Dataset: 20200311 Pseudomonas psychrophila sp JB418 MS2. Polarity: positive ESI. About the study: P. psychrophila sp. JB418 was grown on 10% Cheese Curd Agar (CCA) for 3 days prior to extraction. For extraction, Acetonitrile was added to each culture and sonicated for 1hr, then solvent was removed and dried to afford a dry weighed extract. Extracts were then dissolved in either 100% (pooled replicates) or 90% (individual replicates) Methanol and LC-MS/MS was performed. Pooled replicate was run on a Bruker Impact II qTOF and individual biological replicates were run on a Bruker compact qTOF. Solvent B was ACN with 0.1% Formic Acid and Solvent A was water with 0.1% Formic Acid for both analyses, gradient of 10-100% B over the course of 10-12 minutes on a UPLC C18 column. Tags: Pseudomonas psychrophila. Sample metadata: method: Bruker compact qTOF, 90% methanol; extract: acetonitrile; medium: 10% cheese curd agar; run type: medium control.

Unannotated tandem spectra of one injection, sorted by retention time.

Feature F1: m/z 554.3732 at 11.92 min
(156.945, 4), (177.116, 6), (221.132, 4), (313.178, 12), (360.023, 5), (373.105, 5), (437.275, 4), (551.632, 12), (551.657, 10), (552.356, 11), (552.454, 5), (552.616, 6), (552.643, 5), (554.367, 100)

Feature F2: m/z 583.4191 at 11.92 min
(155.078, 4), (173.128, 4), (174.059, 4), (177.109, 4), (182.047, 3), (185.145, 5), (224.990, 3), (227.058, 4), (265.137, 3), (313.311, 3), (383.307, 3), (581.368, 100), (581.475, 7), (583.414, 59)

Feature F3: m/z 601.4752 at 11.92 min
(149.035, 22), (149.093, 19), (153.062, 22), (186.041, 24), (226.958, 40), (247.240, 18), (292.257, 18), (319.247, 18), (334.245, 18), (360.329, 20), (493.387, 23), (516.842, 20), (599.438, 100), (599.891, 21)

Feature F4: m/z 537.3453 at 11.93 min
(172.116, 20), (174.110, 4), (284.294, 3), (286.036, 4), (288.034, 2), (408.789, 2), (471.098, 4), (472.097, 3), (473.099, 7), (474.106, 2), (474.154, 2), (535.333, 2), (535.382, 2), (537.339, 100)

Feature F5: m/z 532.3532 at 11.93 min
(172.116, 8), (177.112, 13), (239.155, 6), (277.210, 9), (277.233, 7), (349.190, 5), (365.115, 11), (403.238, 9), (465.306, 6), (471.103, 58), (472.107, 7), (515.361, 9), (530.406, 11), (532.358, 100)

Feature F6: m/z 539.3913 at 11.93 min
(172.118, 8), (173.118, 2), (256.264, 13), (282.273, 2), (283.266, 3), (284.288, 5), (288.027, 2), (311.302, 4), (364.806, 2), (473.094, 2), (473.153, 3), (537.265, 2), (537.335, 100), (539.393, 94)

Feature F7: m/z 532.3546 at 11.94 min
(160.098, 6), (172.118, 13), (177.116, 12), (181.053, 5), (221.139, 5), (286.040, 7), (344.022, 5), (365.106, 14), (403.232, 10), (465.312, 8), (471.121, 24), (472.109, 7), (530.413, 5), (532.354, 100)

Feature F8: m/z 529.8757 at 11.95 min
(147.080, 52), (164.113, 58), (166.113, 63), (177.115, 100), (188.103, 48), (200.038, 51), (226.944, 62), (332.220, 52), (403.240, 58), (464.357, 47), (516.380, 50), (527.386, 92), (528.255, 85), (528.363, 64)

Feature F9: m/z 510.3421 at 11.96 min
(169.193, 4), (172.114, 3), (177.115, 3), (226.948, 4), (238.908, 4), (256.256, 4), (283.266, 4), (327.195, 3), (339.183, 3), (471.110, 3), (495.402, 7), (508.372, 8), (508.589, 4), (510.342, 100)

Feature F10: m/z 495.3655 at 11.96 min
(153.094, 3), (171.861, 2), (172.860, 3), (187.080, 3), (193.118, 2), (217.062, 2), (217.803, 2), (227.109, 2), (291.194, 2), (291.805, 2), (307.133, 2), (325.185, 2), (493.310, 100), (495.363, 34)

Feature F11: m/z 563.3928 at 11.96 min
(226.950, 5), (247.138, 4), (263.158, 4), (293.210, 7), (303.189, 4), (321.244, 11), (419.289, 5), (447.313, 10), (448.313, 6), (453.344, 5), (475.332, 12), (477.336, 4), (561.403, 100), (563.395, 23)

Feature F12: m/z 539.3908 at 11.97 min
(172.114, 2), (203.189, 1), (243.160, 2), (256.271, 5), (261.091, 2), (274.290, 1), (281.303, 2), (282.274, 3), (284.299, 2), (285.292, 1), (287.166, 1), (311.294, 6), (333.238, 2), (537.340, 100)
